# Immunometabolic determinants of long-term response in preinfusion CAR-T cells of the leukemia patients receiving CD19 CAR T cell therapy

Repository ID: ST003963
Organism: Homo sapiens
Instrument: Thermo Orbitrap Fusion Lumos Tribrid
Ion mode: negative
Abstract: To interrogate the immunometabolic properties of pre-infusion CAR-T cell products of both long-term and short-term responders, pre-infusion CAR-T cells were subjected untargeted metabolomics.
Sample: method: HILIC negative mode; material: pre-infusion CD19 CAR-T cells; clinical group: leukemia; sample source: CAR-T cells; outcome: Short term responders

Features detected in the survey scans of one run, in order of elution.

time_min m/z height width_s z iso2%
0.98 112.986 1.4e7 4 1 -
0.98 253.217 4.9e6 4 1 -
0.98 255.233 2.6e6 6 1 -
0.98 98.949 1.9e6 3 - -
0.98 295.137 1.3e6 3 1 -
0.98 327.233 3.8e5 3 - -
0.98 305.215 3.1e5 2 - -
0.99 241.217 6.1e5 4 - -
0.99 239.202 5.8e5 4 - -
0.99 307.159 5.8e5 3 - -
0.99 291.200 4.7e5 3 - -
0.99 299.202 3.9e5 2 - -
0.99 165.041 3.7e5 4 - -
0.99 275.168 3.4e5 2 - -
0.99 281.122 3.4e5 3 - -
1.00 116.929 1.1e7 8 - -
1.00 213.964 2.5e6 4 1 9
1.00 117.929 1.3e6 8 - -
1.00 277.184 6.3e5 3 - -
1.00 114.934 5.2e5 8 - -
1.00 227.201 4.7e5 4 - -
1.00 341.179 3.6e5 2 - -
1.00 118.927 3.5e5 8 - -
1.00 162.903 3.3e5 4 - -
1.00 225.186 3.2e5 3 - -
1.01 112.986 1.0e7 2 - -
1.01 144.960 1.6e6 3 - -
1.01 295.228 4.9e5 3 1 -
1.02 293.176 3.9e6 2 1 -
1.02 249.153 1.9e6 2 1 -
1.02 236.105 1.3e6 3 - -
1.02 223.028 1.2e6 2 - -
1.02 121.030 1.2e6 3 1 -
1.02 297.243 1.2e6 3 1 -
1.02 271.228 1.1e6 3 1 -
1.02 221.155 1.1e6 3 - -
1.02 269.212 1.0e6 3 1 -
1.02 277.144 8.8e5 3 1 -
1.02 299.259 8.0e5 3 1 -
1.02 134.047 7.9e5 14 - -
1.02 445.200 6.6e5 3 1 -
1.02 202.058 6.1e5 3 - -
1.02 239.094 5.8e5 4 - -
1.02 249.032 5.1e5 2 - -
1.02 135.045 4.9e5 3 - -
1.02 313.238 3.5e5 3 - -
1.02 285.243 3.4e5 2 - -
1.02 220.147 3.2e5 2 - -
1.02 242.176 1.4e6 3 1 -
1.02 232.975 5.9e5 2 - -
1.02 228.160 5.3e5 3 1 -
1.02 171.103 4.2e5 4 1 -
1.02 463.328 4.2e5 2 - -
1.02 335.223 3.9e5 2 - -
1.03 85.004 2.0e6 22 - -
1.03 119.035 6.4e5 28 - -
1.03 722.514 5.4e5 2 1 13
1.03 748.528 4.8e5 3 1 -
1.03 766.540 3.4e5 3 1 -
1.05 115.040 5.2e5 7 - -
1.05 111.020 3.3e5 20 - -
1.06 119.017 5.1e5 6 - -
1.06 89.024 4.9e5 13 - -
1.06 221.131 3.7e5 12 - -
1.07 101.024 4.3e5 15 - -
1.07 112.999 4.3e5 21 - -
1.08 132.923 4.7e5 8 - -
1.08 100.004 3.1e5 23 - -
1.09 134.047 1.1e6 14 - -
1.10 75.009 7.3e5 15 - -
1.10 92.975 3.1e5 14 - -
1.13 134.895 5.3e5 41 - -
1.13 87.009 4.4e5 23 1 -
1.14 100.934 3.4e6 6 - -
1.14 141.017 7.3e5 14 - -
1.14 132.923 5.9e5 4 - -
1.15 213.964 6.5e5 7 1 -
1.16 116.929 3.1e6 6 - -
1.16 115.040 5.4e5 9 - -
1.19 100.934 3.5e6 3 - -
1.19 130.944 2.5e6 10 1 -
1.19 82.954 2.2e6 4 - -
1.19 115.921 1.5e6 11 - -
1.19 119.017 1.2e6 11 1 4
1.19 179.038 4.6e5 12 1 -
1.19 101.934 3.7e5 11 - -
1.20 135.945 4.8e6 15 - -
1.20 137.940 1.9e6 6 - -
1.20 155.002 1.4e6 8 - -
1.20 172.958 5.3e5 9 - -
1.20 248.080 4.8e5 6 2 -
1.20 202.090 4.1e5 8 - -
1.20 94.981 3.7e5 19 - -
1.20 263.940 3.5e5 7 - -
1.20 196.995 3.5e5 7 - -
1.21 232.925 6.7e5 7 - -
1.21 256.961 3.9e5 7 - -
1.23 116.929 4.6e6 6 - -
1.23 135.945 4.5e6 2 - -
1.23 82.954 3.2e6 6 - -
1.23 84.951 1.2e6 8 - -
1.23 117.929 5.2e5 18 - -
1.24 121.030 5.0e5 16 - -
1.25 114.936 6.4e5 142 1 50
1.31 112.986 8.7e6 20 1 -
1.34 207.012 1.7e6 19 1 4
1.35 248.973 1.7e6 140 1 -
1.36 116.929 4.0e6 18 - -
1.40 110.976 1.4e6 16 1 5
1.42 161.914 1.2e6 25 - -
1.43 171.012 3.4e5 22 1 5
1.48 119.017 4.3e5 6 - -
1.48 242.176 3.1e5 10 1 -
1.51 146.966 1.4e6 27 - -
1.58 134.047 4.2e5 10 - -
1.59 85.004 1.3e6 4 - -
1.59 290.969 6.1e5 55 - -
1.59 119.017 4.3e5 7 - -
1.61 75.009 3.2e5 10 - -
1.69 116.929 3.8e6 13 - -
1.69 75.009 3.4e5 5 - -
1.71 119.017 4.8e5 6 - -
1.76 119.017 5.1e5 4 - -
1.81 119.017 5.4e5 4 - -
1.85 202.064 3.4e5 7 - -
1.86 134.047 5.2e5 16 - -
1.86 132.076 3.1e5 17 - -
1.87 116.929 4.0e6 33 - -
1.87 158.939 4.0e6 147 1 1
1.87 133.992 2.5e6 24 1 5
1.87 202.090 3.8e5 22 - -
1.87 80.965 3.4e5 24 - -
1.87 83.025 1.1e6 28 1 6
1.88 159.939 5.2e5 117 1 8
1.88 75.009 3.7e5 14 - -
1.93 119.017 6.2e5 6 - -
1.95 134.047 5.3e5 7 - -
1.96 117.929 4.7e5 118 - -
1.97 135.945 5.6e6 73 - -
1.97 137.941 2.1e6 81 1 14
1.97 109.942 3.1e5 73 - -
1.98 112.999 3.1e5 30 - -
1.99 202.090 3.5e5 9 - -
1.99 115.040 3.4e5 12 - -
1.99 87.009 3.2e5 17 - -
2.04 119.017 6.5e5 11 - -
2.04 87.009 3.3e5 42 - -
2.05 75.009 3.7e5 9 - -
2.05 115.040 3.3e5 6 - -
2.08 134.047 5.8e5 9 - -
2.08 129.056 4.5e5 97 1 -
2.11 121.030 3.7e5 11 - -
2.15 75.009 4.3e5 6 - -
2.16 119.017 6.5e5 21 - -
2.16 93.009 3.2e5 57 - -
2.19 155.002 1.1e6 162 - -
2.19 134.047 5.9e5 29 - -
2.19 202.064 3.7e5 9 - -
2.20 83.025 4.7e5 8 - -
2.25 182.989 3.7e5 200 - -
2.30 121.030 3.5e5 5 - -
2.31 232.925 4.4e5 77 - -
2.37 121.030 3.4e5 10 - -
2.40 85.004 1.4e6 3 - -
2.41 116.929 3.6e6 29 - -
2.48 202.090 3.7e5 26 - -
2.49 75.009 4.0e5 8 - -
2.55 115.040 3.4e5 10 - -
2.64 112.986 8.8e6 90 1 -
2.64 288.996 2.6e6 174 - -
2.64 119.017 6.3e5 11 - -
2.64 115.040 3.3e5 3 - -
2.68 80.917 1.5e6 13 - -
2.68 78.919 1.4e6 2 - -
2.71 80.917 1.4e6 4 - -
2.73 78.919 1.2e6 2 - -
2.76 85.004 1.5e6 3 - -
2.78 75.009 3.6e5 26 - -
2.78 115.040 3.6e5 13 - -
2.83 116.929 3.2e6 6 - -
2.83 202.090 3.6e5 19 - -
2.83 202.088 3.5e5 9 - -
2.85 121.030 3.1e5 11 - -
2.86 135.945 3.0e6 3 - -
2.86 85.004 1.7e6 3 - -
2.93 115.040 3.6e5 4 - -
2.95 111.020 3.5e5 196 - -
2.98 135.945 2.7e6 4 - -
2.99 137.941 1.1e6 57 - -
2.99 121.029 3.3e5 5 - -
3.04 112.986 7.3e6 15 - -
3.04 115.040 3.8e5 5 1 -
3.05 116.929 2.8e6 22 - -
3.10 85.004 1.6e6 3 - -
3.13 202.090 3.4e5 8 - -
3.15 93.046 7.0e5 48 - -
3.15 115.040 3.5e5 4 - -
3.15 121.030 3.4e5 11 - -
3.16 137.036 2.9e6 48 - -
3.16 101.024 5.0e5 83 1 -
